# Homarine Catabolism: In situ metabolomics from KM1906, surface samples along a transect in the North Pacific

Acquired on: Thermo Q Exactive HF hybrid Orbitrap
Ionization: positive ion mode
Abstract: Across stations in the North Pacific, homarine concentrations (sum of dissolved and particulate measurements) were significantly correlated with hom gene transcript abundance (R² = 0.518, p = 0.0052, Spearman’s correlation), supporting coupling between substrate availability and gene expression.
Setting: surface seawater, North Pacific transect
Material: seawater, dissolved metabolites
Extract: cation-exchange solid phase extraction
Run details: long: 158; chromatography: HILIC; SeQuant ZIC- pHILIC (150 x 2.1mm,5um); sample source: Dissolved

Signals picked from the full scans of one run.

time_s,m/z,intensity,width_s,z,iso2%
569,136.062,1.8e4,11,-,-
569,479.865,1.6e4,7,-,-
570,97.051,1.7e4,17,-,-
570,211.071,1.5e4,12,-,-
571,200.039,1.8e4,16,-,-
571,130.123,1.8e4,35,-,-
571,186.185,1.7e4,85,-,-
573,143.082,3.8e4,19,-,-
573,414.839,2.3e4,23,-,-
574,390.964,1.6e4,6,-,-
575,106.075,2.1e4,83,-,-
576,95.019,1.7e4,52,-,-
576,123.067,1.5e4,37,-,-
577,193.134,1.5e4,50,-,-
577,111.017,1.5e4,10,-,-
578,139.112,1.7e4,36,-,-
578,164.971,1.7e4,31,-,-
578,136.076,1.6e4,14,-,-
578,160.023,1.5e4,23,-,-
579,249.185,1.9e4,38,-,-
579,209.013,1.7e4,16,-,-
580,115.087,1.8e4,26,-,-
580,126.092,1.7e4,13,-,-
580,384.358,1.5e4,11,-,-
581,203.053,2.0e4,16,-,-
581,115.076,1.7e4,33,-,-
581,142.004,1.7e4,76,-,-
581,191.128,1.6e4,35,-,-
582,212.033,3.3e4,66,-,-
583,256.059,2.2e4,75,-,-
584,176.139,2.2e4,35,-,-
585,104.107,4.7e4,41,-,-
585,430.025,2.0e4,37,-,-
585,213.094,1.9e4,69,-,-
585,71.050,1.5e4,10,-,-
586,227.466,1.7e4,56,-,-
586,275.104,1.6e4,8,-,-
586,294.877,1.6e4,20,-,-
586,227.201,1.5e4,28,-,-
587,128.057,2.2e4,17,-,-
587,398.913,1.6e4,69,-,-
588,162.053,4.7e4,12,-,-
588,187.144,2.7e4,21,-,-
588,179.064,1.5e4,23,-,-
588,274.894,1.5e4,10,-,-
588,243.207,1.5e4,12,-,-
588,253.946,1.5e4,7,-,-
589,137.043,4.3e4,13,-,-
589,206.017,3.1e4,16,-,-
589,179.074,2.9e4,12,-,-
589,291.069,1.8e4,74,-,-
589,223.037,1.6e4,17,-,-
589,186.197,1.5e4,24,-,-
589,144.081,1.5e4,28,-,-
590,216.067,1.9e4,16,-,-
590,182.081,1.7e4,9,-,-
590,122.072,1.7e4,66,-,-
590,105.068,1.6e4,39,-,-
591,166.053,3.8e4,17,-,-
591,178.107,3.4e4,24,-,-
591,160.133,2.3e4,21,-,-
591,475.893,2.0e4,42,-,-
591,153.077,1.9e4,139,-,-
591,151.097,1.8e4,60,-,-
591,174.113,1.6e4,9,-,-
591,220.925,1.5e4,16,-,-
592,184.035,7.7e4,14,-,-
592,136.051,5.1e4,15,-,-
592,102.055,2.1e4,24,-,-
592,226.035,1.9e4,33,-,-
592,98.061,1.6e4,11,-,-
592,155.118,1.5e4,61,-,-
592,145.985,1.5e4,17,-,-
593,253.028,3.2e4,13,-,-
593,266.101,2.1e4,157,-,-
593,247.049,2.1e4,15,-,-
593,188.035,1.6e4,10,-,-
594,186.953,3.8e4,232,-,-
594,146.118,3.3e4,19,-,-
594,166.975,1.9e4,63,-,-
594,223.960,1.8e4,19,-,-
594,277.098,1.6e4,10,-,-
594,194.997,1.5e4,31,-,-
595,200.968,2.4e4,119,-,-
595,343.154,1.8e4,40,-,-
595,116.127,1.5e4,8,-,-
596,207.028,1.8e4,11,-,-
596,252.144,1.8e4,24,-,-
596,160.023,1.5e4,9,-,-
596,228.123,1.5e4,16,-,-
597,381.298,1.7e4,53,-,-
597,422.869,1.7e4,16,-,-
598,60.058,5.1e4,138,-,-
598,196.060,1.8e4,9,-,-
598,157.170,1.6e4,46,-,-
599,304.900,1.7e4,47,-,-
599,158.081,1.7e4,26,-,-
600,143.045,4.8e4,14,-,-
600,130.123,1.5e4,12,-,-
600,477.869,1.5e4,30,-,-
600,140.107,1.5e4,49,-,-
602,141.091,1.9e4,50,-,-
602,115.076,1.6e4,16,-,-
602,211.097,1.5e4,8,-,-
604,174.998,3.3e4,17,-,-
604,175.108,1.6e4,19,-,-
604,366.109,1.5e4,8,-,-
605,476.891,1.8e4,5,-,-
605,356.280,1.8e4,74,-,-
605,210.930,1.6e4,76,-,-
605,141.983,1.6e4,25,-,-
605,291.965,1.6e4,9,-,-
606,239.026,2.8e4,17,-,-
606,222.950,2.1e4,74,-,-
606,456.883,1.9e4,73,-,-
606,145.097,1.5e4,62,-,-
607,340.348,1.8e4,35,-,-
607,318.896,1.7e4,10,-,-
607,102.067,1.7e4,28,-,-
607,149.094,1.6e4,8,-,-
608,188.948,2.0e4,62,-,-
610,154.050,3.8e4,15,-,-
610,257.037,2.5e4,15,-,-
612,297.974,1.9e4,8,-,-
613,147.077,1.9e4,13,-,-
614,164.981,1.7e4,57,-,-
614,477.869,1.6e4,16,-,-
614,126.092,1.5e4,36,-,-
615,249.961,1.5e4,19,-,-
616,126.053,3.0e4,44,-,-
616,195.077,2.9e4,15,-,-
616,156.052,2.4e4,13,-,-
616,422.870,1.8e4,43,-,-
616,106.075,1.5e4,56,-,-
616,116.127,1.5e4,13,-,-
617,162.076,3.2e4,19,-,-
617,203.103,2.5e4,29,-,-
618,158.046,8.1e4,15,-,-
618,180.028,3.7e4,14,-,-
618,204.098,1.8e4,18,-,-
619,123.056,3.6e4,9,-,-
619,86.097,3.5e4,18,-,-
619,159.077,1.8e4,19,-,-
619,357.099,1.5e4,44,-,-
620,96.056,6.2e4,6,-,-
620,160.982,5.6e4,14,-,-
620,85.051,5.1e4,7,-,-
620,69.045,4.3e4,15,-,-
620,120.056,3.5e4,11,-,-
620,107.061,2.8e4,11,-,-
620,70.041,2.0e4,11,-,-
620,120.081,1.7e4,9,-,-
620,117.103,1.7e4,79,-,-
620,105.070,1.5e4,15,-,-
620,97.051,2.3e4,14,-,-
620,182.964,2.3e4,18,-,-
620,274.932,1.9e4,8,-,-
620,122.060,1.5e4,17,-,-
620,367.072,1.5e4,9,-,-
621,199.046,6.1e4,17,-,-
621,221.028,2.8e4,18,-,-
621,106.066,2.3e4,23,-,-
621,680.481,1.7e4,10,-,-
621,360.852,1.7e4,29,-,-
621,249.185,1.6e4,10,-,-
621,354.940,1.5e4,47,-,-
621,154.059,1.5e4,10,-,-
622,73.040,1.6e4,17,-,-
623,101.108,4.1e4,123,-,-
623,160.037,2.9e4,16,-,-
623,141.125,2.2e4,17,-,-
623,366.109,1.7e4,10,-,-
623,294.877,1.6e4,24,-,-
624,182.981,1.7e4,13,-,-
625,177.064,3.6e4,17,-,-
625,163.937,2.9e4,15,-,-
625,108.045,1.8e4,18,-,-
625,71.050,1.8e4,22,-,-
625,144.081,1.7e4,39,-,-
626,134.081,4.0e4,16,-,-
626,209.154,1.8e4,8,-,-
626,130.123,1.7e4,37,-,-
626,143.011,1.5e4,19,-,-
626,141.983,1.5e4,17,-,-
627,230.065,1.7e4,48,-,-
628,147.040,1.8e4,10,-,-
629,136.062,1.7e4,41,-,-
629,164.092,1.6e4,17,-,-
630,164.029,1.5e4,9,-,-
630,166.065,1.5e4,35,-,-
631,556.843,2.9e4,25,-,-
631,196.976,2.1e4,109,-,-
631,174.994,2.1e4,83,-,-
631,178.123,1.9e4,162,-,-
631,142.004,1.7e4,22,-,-
631,288.290,1.7e4,31,-,-
631,102.055,1.6e4,16,-,-
632,208.935,4.1e4,174,-,-
632,267.002,4.0e4,13,-,-
632,98.061,1.9e4,54,-,-
632,322.867,1.7e4,58,-,-
632,183.040,1.7e4,8,-,-
632,188.128,1.7e4,70,-,-
632,253.946,1.5e4,10,-,-
633,223.038,2.5e4,19,-,-
633,240.065,1.9e4,14,-,-
634,245.021,3.2e4,13,-,-
634,574.853,1.9e4,108,-,-
634,180.102,1.5e4,9,-,-
635,216.096,3.1e4,21,-,-
635,476.891,1.9e4,25,-,-
635,498.796,1.9e4,16,-,-
637,129.077,2.2e4,66,-,-
637,160.181,1.6e4,14,-,-
638,176.092,3.6e4,57,-,-
638,206.103,1.8e4,15,-,-
638,417.847,1.6e4,19,-,-
638,211.170,1.5e4,14,-,-
639,357.098,1.7e4,10,-,-
639,157.170,1.6e4,24,-,-
639,476.815,1.5e4,7,-,-
640,396.395,2.4e4,76,-,-
640,457.880,1.6e4,11,-,-
640,381.298,1.5e4,23,-,-
640,248.164,1.5e4,32,-,-
641,304.900,1.9e4,22,-,-
641,230.065,1.8e4,15,-,-
641,380.859,1.7e4,24,-,-
641,477.869,1.7e4,18,-,-
641,131.082,1.7e4,30,-,-
641,113.060,1.6e4,42,-,-
641,130.065,1.6e4,33,-,-
641,93.070,1.5e4,8,-,-
642,319.930,2.1e4,85,-,-
642,136.076,1.7e4,67,-,-
642,253.946,1.6e4,11,-,-
642,189.087,1.5e4,13,-,-
643,252.144,6.1e4,17,-,-
643,95.019,2.2e4,29,-,-
643,188.027,1.8e4,76,-,-
643,109.065,1.5e4,12,-,-
643,374.853,1.5e4,27,-,-
645,318.896,1.6e4,21,-,-
645,106.972,1.5e4,23,-,-
646,343.154,1.5e4,24,-,-
646,360.852,1.5e4,16,-,-
647,360.181,1.8e4,24,-,-
647,234.134,1.8e4,108,-,-
647,219.936,1.8e4,26,-,-
647,210.076,1.5e4,11,-,-
647,68.050,1.5e4,36,-,-
648,141.983,1.6e4,5,-,-
650,171.074,4.2e4,18,-,-
650,288.290,1.7e4,12,-,-
651,129.041,3.1e4,19,-,-
651,147.074,2.4e4,16,-,-
651,249.013,2.4e4,10,-,-
651,529.928,2.1e4,12,-,-
651,189.985,1.7e4,15,-,-
651,384.358,1.6e4,34,-,-
651,186.197,1.5e4,38,-,-
651,142.996,1.5e4,7,-,-
652,214.003,6.3e4,18,-,-
652,215.038,4.1e4,17,-,-
652,193.056,3.3e4,13,-,-
652,325.033,2.1e4,8,-,-
652,176.007,1.8e4,13,-,-
652,154.025,1.8e4,14,-,-
653,279.975,2.4e4,21,-,-
653,369.958,2.4e4,14,-,-
653,193.134,1.5e4,22,-,-
655,179.074,4.1e4,13,-,-
655,250.047,2.6e4,14,-,-
655,151.023,1.5e4,8,-,-
657,97.017,7.6e4,115,-,-
657,171.051,3.4e4,16,-,-
657,343.055,2.6e4,15,-,-
657,124.041,1.8e4,19,-,-
657,185.117,1.5e4,6,-,-
658,60.058,6.3e4,39,-,-
658,132.066,2.3e4,16,-,-
658,92.071,1.9e4,69,-,-
658,146.092,1.5e4,47,-,-
658,156.077,5.7e4,40,-,-
658,100.040,1.8e4,48,-,-
658,130.123,1.7e4,7,-,-
659,177.030,2.8e4,15,-,-
659,245.113,2.3e4,21,-,-
659,212.040,1.9e4,17,-,-
660,179.056,2.6e4,17,-,-
660,243.109,2.3e4,11,-,-
660,274.932,2.1e4,21,-,-
660,360.324,1.9e4,81,-,-
660,169.086,1.8e4,7,-,-
660,213.074,1.8e4,21,-,-
660,332.985,1.7e4,21,-,-
660,460.855,1.6e4,15,-,-
660,212.165,1.6e4,46,-,-
660,111.040,1.5e4,4,-,-
661,477.869,2.4e4,38,-,-
661,70.041,2.2e4,19,-,-
661,177.051,2.2e4,24,-,-
661,115.087,2.0e4,168,-,-
661,358.201,1.8e4,23,-,-
661,162.076,1.7e4,14,-,-
661,84.081,1.6e4,6,-,-
662,96.045,6.1e4,25,-,-
662,85.051,6.0e4,11,-,-
662,96.056,5.3e4,15,-,-
662,120.056,4.2e4,14,-,-
662,137.057,3.6e4,12,-,-
662,382.130,2.6e4,51,-,-
662,102.067,1.8e4,38,-,-
662,160.181,1.6e4,37,-,-
662,105.070,1.5e4,42,-,-
663,91.051,2.7e4,56,-,-
663,144.081,1.8e4,22,-,-
663,122.060,1.8e4,113,-,-
663,140.143,1.7e4,12,-,-
663,357.099,1.5e4,31,-,-
663,274.996,1.5e4,6,-,-
663,73.085,1.5e4,16,-,-
664,106.066,2.4e4,23,-,-
664,120.081,1.9e4,6,-,-
664,136.062,1.8e4,47,-,-
664,109.076,1.6e4,16,-,-
664,174.113,1.5e4,44,-,-
665,369.135,1.9e4,26,-,-
665,135.067,1.7e4,11,-,-
665,186.185,1.7e4,19,-,-
665,212.033,1.6e4,23,-,-
665,147.080,1.5e4,40,-,-
665,222.950,1.5e4,26,-,-
666,193.053,2.3e4,8,-,-
667,95.019,1.9e4,20,-,-
668,129.066,2.4e4,28,-,-
668,476.891,2.0e4,37,-,-
668,288.290,2.0e4,26,-,-
668,183.102,1.7e4,26,-,-
668,314.886,1.7e4,21,-,-
668,171.102,1.5e4,24,-,-
669,357.880,3.1e4,39,-,-
669,210.930,1.7e4,31,-,-
669,154.086,1.6e4,16,-,-
671,185.117,1.5e4,10,-,-
671,111.117,1.5e4,26,-,-
672,230.916,3.0e4,30,-,-
672,209.048,2.3e4,10,-,-
672,314.147,1.8e4,44,-,-
672,148.035,1.8e4,24,-,-
672,120.973,1.8e4,23,-,-
672,122.072,1.8e4,62,-,-
672,252.025,1.6e4,18,-,-
672,124.041,1.6e4,10,-,-
673,256.166,2.3e4,29,-,-
673,98.061,2.2e4,18,-,-
673,204.098,1.8e4,11,-,-
673,241.004,1.5e4,8,-,-
673,217.004,1.5e4,13,-,-
673,63.064,3.4e4,112,-,-
673,206.102,3.1e4,33,-,-
673,129.957,2.2e4,23,-,-
673,304.900,1.9e4,8,-,-
673,452.881,1.8e4,32,-,-
673,191.128,1.6e4,74,-,-
673,259.951,1.5e4,22,-,-
674,60.058,5.5e4,4,-,-
674,84.045,2.7e4,30,-,-
674,186.185,1.8e4,23,-,-
674,188.128,1.7e4,30,-,-
674,142.948,1.6e4,16,-,-
675,279.903,4.7e4,122,-,-
675,356.280,2.0e4,61,-,-
675,457.880,1.5e4,7,-,-
676,416.847,5.6e4,80,-,-
676,232.980,3.0e4,13,-,-
676,294.877,1.9e4,51,-,-
676,151.097,1.8e4,129,-,-
676,164.971,1.5e4,6,-,-
677,374.853,1.9e4,36,-,-
677,230.065,1.8e4,53,-,-
677,102.034,1.7e4,8,-,-
677,167.034,1.5e4,10,-,-
677,470.938,1.5e4,9,-,-
678,164.981,2.0e4,19,-,-
678,111.039,1.6e4,11,-,-
679,216.097,3.2e4,6,-,-
679,71.050,1.6e4,23,-,-
679,115.051,1.5e4,6,-,-
680,139.027,5.5e4,66,-,-
680,338.870,4.4e4,130,-,-
680,250.051,4.2e4,103,-,-
680,479.865,2.2e4,69,-,-
680,360.852,2.2e4,88,-,-
680,282.119,2.0e4,10,-,-
680,456.883,2.0e4,97,-,-
680,66.035,1.9e4,68,-,-
680,340.348,1.8e4,54,-,-
680,124.041,1.6e4,12,-,-
680,460.855,1.6e4,9,-,-
